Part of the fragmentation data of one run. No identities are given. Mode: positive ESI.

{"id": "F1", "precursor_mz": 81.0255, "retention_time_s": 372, "mzs": [61.011, 63.007, 64.014, 64.986, 65.994, 79.054], "intensities": [16, 351, 85, 35, 999, 41]}

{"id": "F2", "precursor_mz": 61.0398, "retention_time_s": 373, "mzs": [61.011, 61.029, 61.040, 61.065, 61.084], "intensities": [999, 140, 866, 128, 81]}

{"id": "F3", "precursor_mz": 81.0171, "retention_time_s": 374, "mzs": [61.011, 63.007, 64.014, 64.986, 65.994, 79.054, 81.017], "intensities": [9, 214, 52, 20, 594, 25, 999]}

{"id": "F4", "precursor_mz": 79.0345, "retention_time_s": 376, "mzs": [61.011, 62.019, 62.990, 63.998], "intensities": [337, 83, 34, 999]}

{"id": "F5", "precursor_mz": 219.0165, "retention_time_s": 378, "mzs": [60.045, 61.011, 86.096, 95.049, 116.966, 121.101, 130.982, 132.102, 135.117, 141.001, 144.998, 156.997, 159.013, 159.117, 173.029, 173.129, 176.970, 201.128, 201.165, 203.993, 205.001, 219.017], "intensities": [23, 23, 13, 25, 33, 16, 70, 32, 16, 59, 290, 12, 999, 14, 24, 21, 18, 15, 14, 15, 36, 114]}

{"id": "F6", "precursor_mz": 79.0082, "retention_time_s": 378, "mzs": [61.011, 62.019, 62.990, 63.998], "intensities": [339, 83, 37, 999]}

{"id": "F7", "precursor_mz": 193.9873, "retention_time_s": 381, "mzs": [58.066, 73.882, 117.982, 135.044, 149.060, 152.108, 165.988, 166.123, 176.152, 189.238], "intensities": [474, 308, 319, 999, 375, 320, 386, 400, 419, 292]}

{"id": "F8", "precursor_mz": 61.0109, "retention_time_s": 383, "mzs": [61.011, 61.040, 61.065, 61.084], "intensities": [999, 866, 80, 70]}

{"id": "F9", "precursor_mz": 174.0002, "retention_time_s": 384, "mzs": [80.945, 116.966, 117.966, 118.065, 130.982, 131.954, 131.982, 132.081, 144.998, 145.997, 156.074, 157.998, 159.013, 159.104, 159.985, 160.014], "intensities": [18, 169, 56, 15, 84, 80, 80, 76, 38, 76, 11, 43, 144, 13, 122, 999]}

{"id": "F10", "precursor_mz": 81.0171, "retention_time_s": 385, "mzs": [61.011, 63.007, 64.014, 64.986, 65.994, 79.054, 81.017], "intensities": [10, 209, 51, 22, 593, 25, 999]}

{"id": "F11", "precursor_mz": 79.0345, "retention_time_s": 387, "mzs": [61.011, 62.019, 62.990, 63.998], "intensities": [340, 82, 34, 999]}

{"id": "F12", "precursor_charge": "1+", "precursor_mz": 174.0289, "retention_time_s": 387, "mzs": [63.943, 80.945, 81.953, 116.966, 117.966, 118.065, 130.982, 131.953, 131.982, 132.081, 144.998, 145.997, 156.074, 157.998, 159.013, 159.985, 160.014, 174.028], "intensities": [10, 17, 15, 173, 50, 12, 91, 86, 83, 58, 33, 91, 11, 39, 156, 143, 999, 22]}

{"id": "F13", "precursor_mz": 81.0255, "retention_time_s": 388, "mzs": [61.011, 63.007, 64.014, 64.986, 65.994, 79.054], "intensities": [14, 359, 86, 35, 999, 40]}

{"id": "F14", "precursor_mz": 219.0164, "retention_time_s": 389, "mzs": [53.039, 61.011, 95.049, 107.086, 116.966, 119.086, 121.101, 130.982, 141.001, 144.998, 145.101, 149.133, 159.013, 159.081, 159.117, 173.029, 173.133, 176.970, 186.990, 201.128, 205.002, 219.017], "intensities": [12, 27, 32, 13, 17, 10, 19, 86, 66, 298, 11, 10, 999, 16, 21, 22, 17, 14, 12, 15, 35, 117]}

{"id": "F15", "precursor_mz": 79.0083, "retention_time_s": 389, "mzs": [61.011, 62.019, 62.990, 63.998], "intensities": [343, 83, 37, 999]}

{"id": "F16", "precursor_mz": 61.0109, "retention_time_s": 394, "mzs": [61.011, 61.029, 61.040, 61.065, 61.084], "intensities": [999, 176, 873, 150, 75]}

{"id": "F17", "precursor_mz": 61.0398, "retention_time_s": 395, "mzs": [61.011, 61.029, 61.040, 61.065, 61.084], "intensities": [999, 152, 929, 134, 83]}

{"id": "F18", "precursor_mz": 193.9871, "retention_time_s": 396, "mzs": [54.998, 58.065, 59.985, 82.066, 88.097, 97.101, 106.980, 107.912, 134.912, 135.044, 136.076, 138.128, 149.060, 166.123, 176.107], "intensities": [368, 506, 437, 394, 401, 524, 430, 418, 455, 999, 541, 674, 620, 513, 830]}

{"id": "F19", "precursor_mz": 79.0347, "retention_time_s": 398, "mzs": [61.011, 62.019, 62.990, 63.998], "intensities": [342, 83, 36, 999]}

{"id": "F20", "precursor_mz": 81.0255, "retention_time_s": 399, "mzs": [61.011, 63.007, 64.014, 64.986, 65.994, 79.054], "intensities": [15, 354, 85, 36, 999, 36]}

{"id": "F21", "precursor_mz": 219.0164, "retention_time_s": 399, "mzs": [61.011, 95.049, 95.086, 116.966, 121.101, 130.982, 141.001, 144.998, 145.101, 156.998, 159.013, 159.117, 161.133, 172.975, 173.029, 173.133, 176.970, 201.128, 203.993, 205.001, 219.017], "intensities": [23, 31, 10, 26, 15, 66, 49, 268, 12, 14, 999, 11, 12, 10, 28, 14, 23, 11, 13, 36, 106]}

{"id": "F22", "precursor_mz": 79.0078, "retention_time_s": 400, "mzs": [61.011, 62.019, 62.990, 63.998], "intensities": [334, 82, 35, 999]}

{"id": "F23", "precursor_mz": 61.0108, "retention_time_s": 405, "mzs": [61.011, 61.040, 61.065, 61.084], "intensities": [999, 835, 83, 70]}

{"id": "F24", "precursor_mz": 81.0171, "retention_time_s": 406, "mzs": [61.011, 63.007, 64.014, 64.986, 65.994, 79.054, 81.017], "intensities": [9, 218, 50, 22, 590, 23, 999]}

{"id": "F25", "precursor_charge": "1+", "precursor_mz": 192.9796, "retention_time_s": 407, "mzs": [58.066, 58.901, 91.078, 135.044, 138.128, 149.060, 166.123, 176.108], "intensities": [475, 341, 287, 999, 328, 594, 584, 379]}

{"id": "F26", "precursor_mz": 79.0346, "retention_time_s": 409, "mzs": [61.011, 62.019, 62.990, 63.998], "intensities": [340, 84, 35, 999]}

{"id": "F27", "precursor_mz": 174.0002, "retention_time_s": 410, "mzs": [63.943, 80.945, 116.966, 117.966, 118.065, 130.982, 131.954, 131.982, 132.081, 144.998, 145.089, 145.997, 157.997, 159.013, 159.105, 159.985, 160.014], "intensities": [11, 23, 168, 64, 14, 85, 87, 86, 63, 34, 10, 91, 48, 152, 15, 132, 999]}

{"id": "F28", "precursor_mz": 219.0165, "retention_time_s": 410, "mzs": [61.011, 95.049, 116.966, 121.101, 126.987, 130.982, 133.105, 135.117, 141.001, 144.998, 156.998, 159.013, 159.081, 159.117, 173.029, 173.133, 174.990, 176.970, 186.990, 201.164, 205.001, 219.017], "intensities": [20, 26, 22, 11, 11, 69, 12, 16, 36, 311, 16, 999, 10, 14, 30, 18, 14, 21, 12, 16, 38, 125]}

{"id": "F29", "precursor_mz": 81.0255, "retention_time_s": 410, "mzs": [61.011, 63.007, 64.014, 64.986, 65.994, 79.054], "intensities": [18, 361, 87, 34, 999, 41]}

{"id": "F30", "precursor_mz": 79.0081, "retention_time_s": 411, "mzs": [61.011, 62.019, 62.990, 63.998], "intensities": [345, 84, 36, 999]}

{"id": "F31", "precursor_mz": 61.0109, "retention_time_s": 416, "mzs": [61.011, 61.029, 61.040, 61.065, 61.084], "intensities": [999, 141, 805, 104, 73]}

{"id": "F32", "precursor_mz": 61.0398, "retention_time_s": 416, "mzs": [61.011, 61.029, 61.040, 61.065, 61.084], "intensities": [999, 126, 735, 100, 65]}

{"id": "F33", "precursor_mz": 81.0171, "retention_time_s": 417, "mzs": [61.011, 63.007, 64.014, 64.986, 65.994, 79.054, 81.017], "intensities": [9, 219, 47, 22, 585, 27, 999]}

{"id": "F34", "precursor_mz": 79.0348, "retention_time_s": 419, "mzs": [61.011, 62.019, 62.990, 63.998], "intensities": [342, 80, 35, 999]}

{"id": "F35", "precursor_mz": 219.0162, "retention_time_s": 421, "mzs": [61.011, 93.070, 95.049, 105.045, 116.966, 121.101, 130.982, 135.117, 141.001, 144.998, 149.133, 156.998, 159.013, 159.117, 163.112, 173.029, 174.991, 176.970, 201.128, 201.164, 205.001, 219.017], "intensities": [19, 14, 36, 12, 29, 20, 69, 18, 47, 289, 14, 13, 999, 13, 12, 26, 12, 16, 12, 15, 33, 121]}

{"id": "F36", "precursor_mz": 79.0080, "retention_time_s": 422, "mzs": [61.011, 62.019, 62.990, 63.998], "intensities": [349, 79, 35, 999]}

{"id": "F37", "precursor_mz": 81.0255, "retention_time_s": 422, "mzs": [61.011, 63.007, 64.014, 64.986, 65.994, 79.054], "intensities": [16, 359, 85, 34, 999, 42]}

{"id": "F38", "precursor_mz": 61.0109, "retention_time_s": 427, "mzs": [61.011, 61.040, 61.065, 61.084], "intensities": [999, 754, 83, 85]}

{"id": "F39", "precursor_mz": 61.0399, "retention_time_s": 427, "mzs": [61.011, 61.040, 61.065, 61.084], "intensities": [999, 762, 96, 82]}

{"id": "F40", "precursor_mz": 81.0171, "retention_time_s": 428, "mzs": [61.011, 63.007, 64.014, 64.986, 65.994, 79.054, 81.017], "intensities": [9, 211, 51, 23, 589, 22, 999]}

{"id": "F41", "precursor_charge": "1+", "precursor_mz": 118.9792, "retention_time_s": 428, "mzs": [56.942, 72.937, 79.054, 90.948, 91.054, 102.948, 103.055, 104.964, 108.958, 117.070], "intensities": [25, 42, 31, 89, 999, 25, 14, 107, 26, 31]}

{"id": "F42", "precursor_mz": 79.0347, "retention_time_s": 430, "mzs": [61.011, 62.019, 62.990, 63.998], "intensities": [348, 87, 37, 999]}

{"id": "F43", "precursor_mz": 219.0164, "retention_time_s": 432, "mzs": [61.011, 81.070, 95.049, 116.966, 121.101, 130.982, 135.117, 141.001, 144.998, 156.998, 159.013, 159.117, 173.029, 173.133, 176.970, 186.991, 201.092, 201.128, 201.164, 203.993, 205.001, 219.017], "intensities": [22, 12, 34, 33, 16, 71, 22, 51, 281, 12, 999, 17, 32, 18, 16, 11, 11, 15, 13, 12, 31, 115]}

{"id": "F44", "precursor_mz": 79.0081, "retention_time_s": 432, "mzs": [61.011, 62.019, 62.990, 63.998], "intensities": [348, 84, 35, 999]}

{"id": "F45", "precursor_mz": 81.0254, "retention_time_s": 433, "mzs": [61.011, 63.007, 64.014, 64.986, 65.994, 79.054], "intensities": [14, 367, 81, 37, 999, 43]}

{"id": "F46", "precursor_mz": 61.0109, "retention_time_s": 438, "mzs": [61.011, 61.029, 61.040, 61.065, 61.084], "intensities": [999, 130, 766, 84, 71]}

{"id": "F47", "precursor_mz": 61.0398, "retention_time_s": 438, "mzs": [61.011, 61.029, 61.040, 61.065, 61.084], "intensities": [999, 141, 794, 103, 85]}

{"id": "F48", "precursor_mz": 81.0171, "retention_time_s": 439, "mzs": [61.011, 63.007, 64.014, 64.986, 65.994, 79.054, 81.017], "intensities": [10, 221, 51, 23, 613, 25, 999]}

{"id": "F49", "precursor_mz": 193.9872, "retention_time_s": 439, "mzs": [50.012, 58.065, 86.030, 124.112, 135.044, 138.128, 149.060, 165.988, 166.123, 174.070, 176.070, 176.107, 189.029], "intensities": [308, 521, 297, 376, 999, 369, 606, 267, 683, 300, 295, 352, 289]}

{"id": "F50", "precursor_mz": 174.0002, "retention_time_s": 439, "mzs": [80.945, 112.048, 113.943, 116.966, 117.966, 118.065, 130.982, 131.954, 131.982, 132.081, 144.998, 145.997, 156.998, 157.997, 159.013, 159.105, 159.985, 160.014], "intensities": [15, 14, 10, 157, 59, 14, 100, 74, 79, 60, 37, 83, 10, 56, 156, 14, 123, 999]}

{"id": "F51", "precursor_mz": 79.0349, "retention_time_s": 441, "mzs": [61.011, 62.019, 62.990, 63.998], "intensities": [342, 89, 36, 999]}

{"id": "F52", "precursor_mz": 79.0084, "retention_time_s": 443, "mzs": [61.011, 62.019, 62.990, 63.998], "intensities": [340, 84, 34, 999]}

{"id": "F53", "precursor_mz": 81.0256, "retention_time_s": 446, "mzs": [61.011, 63.007, 64.014, 64.986, 65.994, 79.054], "intensities": [16, 363, 87, 37, 999, 40]}

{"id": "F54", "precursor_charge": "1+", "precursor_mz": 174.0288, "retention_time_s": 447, "mzs": [80.945, 81.945, 81.953, 116.966, 117.966, 118.065, 130.982, 131.953, 131.982, 132.081, 144.998, 145.997, 156.074, 157.997, 159.013, 159.104, 159.985, 160.014, 174.029], "intensities": [17, 10, 10, 160, 55, 15, 93, 82, 80, 65, 33, 84, 11, 46, 164, 17, 140, 999, 27]}

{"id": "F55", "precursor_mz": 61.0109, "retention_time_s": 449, "mzs": [61.011, 61.029, 61.040, 61.065, 61.084], "intensities": [999, 137, 849, 113, 85]}

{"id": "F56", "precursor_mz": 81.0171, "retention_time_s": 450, "mzs": [61.011, 63.007, 64.014, 64.986, 65.994, 79.054, 81.017], "intensities": [9, 214, 51, 20, 579, 26, 999]}

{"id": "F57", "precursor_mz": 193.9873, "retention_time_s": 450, "mzs": [58.065, 67.009, 78.096, 84.910, 91.098, 135.044, 142.070, 176.107, 186.999], "intensities": [372, 225, 212, 200, 213, 999, 213, 436, 184]}

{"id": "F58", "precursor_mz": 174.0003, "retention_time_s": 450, "mzs": [80.945, 116.966, 117.966, 118.065, 130.982, 131.953, 131.982, 132.081, 142.002, 144.998, 145.997, 156.998, 157.997, 159.013, 159.105, 159.985, 160.014], "intensities": [20, 168, 58, 11, 93, 97, 84, 45, 11, 36, 71, 12, 50, 166, 13, 139, 999]}

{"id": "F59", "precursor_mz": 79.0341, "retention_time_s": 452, "mzs": [61.011, 62.019, 62.990, 63.998], "intensities": [341, 81, 37, 999]}

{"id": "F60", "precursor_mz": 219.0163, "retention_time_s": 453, "mzs": [61.011, 95.049, 105.045, 107.086, 116.966, 121.101, 130.982, 131.085, 141.001, 144.998, 149.133, 156.998, 159.013, 159.081, 159.117, 173.029, 173.133, 176.969, 201.128, 201.164, 205.001, 219.017], "intensities": [24, 30, 10, 12, 35, 17, 76, 11, 52, 275, 11, 11, 999, 12, 12, 38, 16, 26, 15, 12, 42, 104]}

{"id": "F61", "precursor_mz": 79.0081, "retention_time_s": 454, "mzs": [61.011, 62.019, 62.990, 63.998], "intensities": [341, 85, 35, 999]}

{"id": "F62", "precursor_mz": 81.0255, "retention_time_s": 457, "mzs": [61.011, 63.007, 64.014, 64.986, 65.994, 79.054], "intensities": [15, 350, 86, 36, 999, 41]}

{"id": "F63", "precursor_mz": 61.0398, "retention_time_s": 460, "mzs": [61.011, 61.040, 61.065, 61.084], "intensities": [999, 877, 116, 74]}

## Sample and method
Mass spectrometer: Q Exactive HF
Preparation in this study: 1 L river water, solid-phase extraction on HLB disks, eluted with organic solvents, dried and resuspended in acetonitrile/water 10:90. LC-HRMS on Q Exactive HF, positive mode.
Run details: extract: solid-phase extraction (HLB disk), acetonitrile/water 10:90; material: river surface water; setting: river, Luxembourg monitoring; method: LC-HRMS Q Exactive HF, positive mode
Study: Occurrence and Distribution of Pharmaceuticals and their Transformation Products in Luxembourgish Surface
